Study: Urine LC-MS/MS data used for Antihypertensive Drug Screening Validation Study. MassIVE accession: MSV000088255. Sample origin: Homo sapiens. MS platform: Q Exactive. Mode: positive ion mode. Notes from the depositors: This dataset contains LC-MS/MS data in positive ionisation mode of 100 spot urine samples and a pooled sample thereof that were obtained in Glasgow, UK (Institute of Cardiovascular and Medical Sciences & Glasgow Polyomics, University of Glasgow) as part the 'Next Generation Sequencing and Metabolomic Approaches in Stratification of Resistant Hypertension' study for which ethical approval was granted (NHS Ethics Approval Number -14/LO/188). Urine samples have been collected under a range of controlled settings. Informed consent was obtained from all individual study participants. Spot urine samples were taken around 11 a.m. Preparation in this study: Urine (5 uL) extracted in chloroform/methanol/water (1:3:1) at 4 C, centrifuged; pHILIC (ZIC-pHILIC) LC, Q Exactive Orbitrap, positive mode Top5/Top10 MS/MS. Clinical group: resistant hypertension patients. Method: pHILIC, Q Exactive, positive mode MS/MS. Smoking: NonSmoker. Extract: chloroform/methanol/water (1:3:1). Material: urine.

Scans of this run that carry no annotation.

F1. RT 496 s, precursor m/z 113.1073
53.0389	5
56.0498	6
58.0656	14
70.0650	100
72.0806	8
79.0545	5
95.0600	13
96.0639	8
96.0809	54
113.1069	34

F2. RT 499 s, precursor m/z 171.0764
56.0498	2
68.0497	4
81.0448	10
95.0602	30
96.0686	87
97.0759	28
125.0707	82
125.1078	14
171.0754	100

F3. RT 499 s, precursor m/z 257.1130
53.0391	13
80.0492	21
82.0654	17
108.0444	67
125.0707	49
131.0493	10
149.0232	8
212.0961	23
240.0876	29
257.1136	100

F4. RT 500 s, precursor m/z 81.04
53.9978	37
54.0343	100

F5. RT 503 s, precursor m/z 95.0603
53.9977	100
54.0342	66
68.0497	20
95.0600	84

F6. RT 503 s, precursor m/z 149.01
59.0494	10
62.9294	50
73.0644	4
107.9868	3
121.9655	11
125.9977	100
141.9197	3

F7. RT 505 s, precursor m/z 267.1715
86.0604	12
98.9839	100
121.9667	8
171.0771	33
210.8999	8
212.0956	16
229.1560	17
233.9146	8
257.1131	12
267.1705	10

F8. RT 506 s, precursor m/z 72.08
53.0389	1
55.0547	15
56.0498	2
57.0575	11
72.0810	100

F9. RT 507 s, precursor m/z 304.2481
53.0025	6
55.0544	11
69.0700	74
83.0851	3
111.1164	100
199.1682	11

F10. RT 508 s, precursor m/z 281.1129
56.0498	5
79.0538	4
83.0607	9
84.0445	100
107.0489	67
129.0655	11
130.0502	100
147.0769	14
152.0713	13
216.0891	10

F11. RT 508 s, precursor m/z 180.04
56.9651	100
97.9911	10
105.0335	8
110.0346	2
116.0022	16
133.0524	2
139.0502	2
140.0351	2
162.0923	2

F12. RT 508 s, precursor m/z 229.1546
58.0652	9
60.0811	5
68.0496	2
70.0651	62
96.0810	9
114.0554	4
114.0911	2
124.0750	3
142.0867	27
229.1533	100

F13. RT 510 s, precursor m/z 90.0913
55.0547	4
57.0574	4
70.0650	11
72.0811	100
90.0912	54

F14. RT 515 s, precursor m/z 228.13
70.0649	4
72.0810	3
86.0710	2
114.0668	100
115.0624	15
115.0695	80
166.0974	4
210.1119	4

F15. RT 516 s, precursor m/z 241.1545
58.0652	30
70.0651	6
84.0811	13
98.0960	2
125.1077	1
128.1072	3
144.1013	1
168.1010	1
196.0961	5
241.1533	100

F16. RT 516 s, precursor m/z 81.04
53.9978	31
54.0343	100

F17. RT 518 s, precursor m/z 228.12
86.0713	4
114.0657	100
115.0624	14
115.0695	72

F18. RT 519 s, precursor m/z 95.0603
53.9978	100
54.0342	66
67.0289	2
68.0497	23
95.0601	84

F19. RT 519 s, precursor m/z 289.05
62.9294	50
109.9656	3
112.0510	10
122.9616	16
123.9819	9
193.9979	100
194.8882	2
217.0131	15
276.3173	3
289.0472	68

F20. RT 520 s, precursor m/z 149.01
51.0010	2
59.0494	6
62.9294	45
73.0650	5
80.0545	3
121.9655	5
125.9976	100
143.9227	3
149.0126	20

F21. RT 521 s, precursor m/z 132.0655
55.0179	27
60.0448	5
70.0655	8
72.0445	100
72.0805	5
86.0604	9
88.0754	9
90.0549	68
114.0554	89
114.0912	16

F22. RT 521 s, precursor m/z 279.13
114.0657	40
124.0501	5
142.0609	4
149.0230	22
153.0397	6
166.0729	100
167.0558	16

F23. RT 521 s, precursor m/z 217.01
62.9294	45
70.0649	4
72.0805	4
121.9668	4
122.9613	15
123.9815	8
130.0656	11
175.9880	2
193.9981	100
217.0136	20

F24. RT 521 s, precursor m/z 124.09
83.0607	19
96.0442	25
99.0428	2
107.0604	3
124.0868	100

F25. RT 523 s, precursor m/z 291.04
64.9275	43
112.0510	6
124.9592	14
125.9803	7
153.9743	3
177.9866	2
195.9969	100
219.0132	11
246.0978	2
291.0436	56

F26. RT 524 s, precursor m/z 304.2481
53.0027	5
55.0547	9
69.0700	63
111.1165	100
199.1685	13

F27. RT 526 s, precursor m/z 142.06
55.0373	2
68.0498	3
69.0526	5
82.0286	4
95.0602	24
96.0577	14
96.0638	100
97.0648	3
97.0710	17
124.0579	3

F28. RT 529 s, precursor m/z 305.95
56.9651	5
62.9294	54
122.9617	14
187.8827	34
188.0347	5
193.9981	98
217.0140	13
282.9330	100
283.0827	11
305.9474	20

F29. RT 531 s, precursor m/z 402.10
62.9293	33
71.0606	2
114.0669	3
122.9619	14
123.9819	7
175.9879	2
193.9980	83
217.0170	6
289.0471	100

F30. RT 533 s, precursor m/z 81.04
53.9978	40
54.0343	100
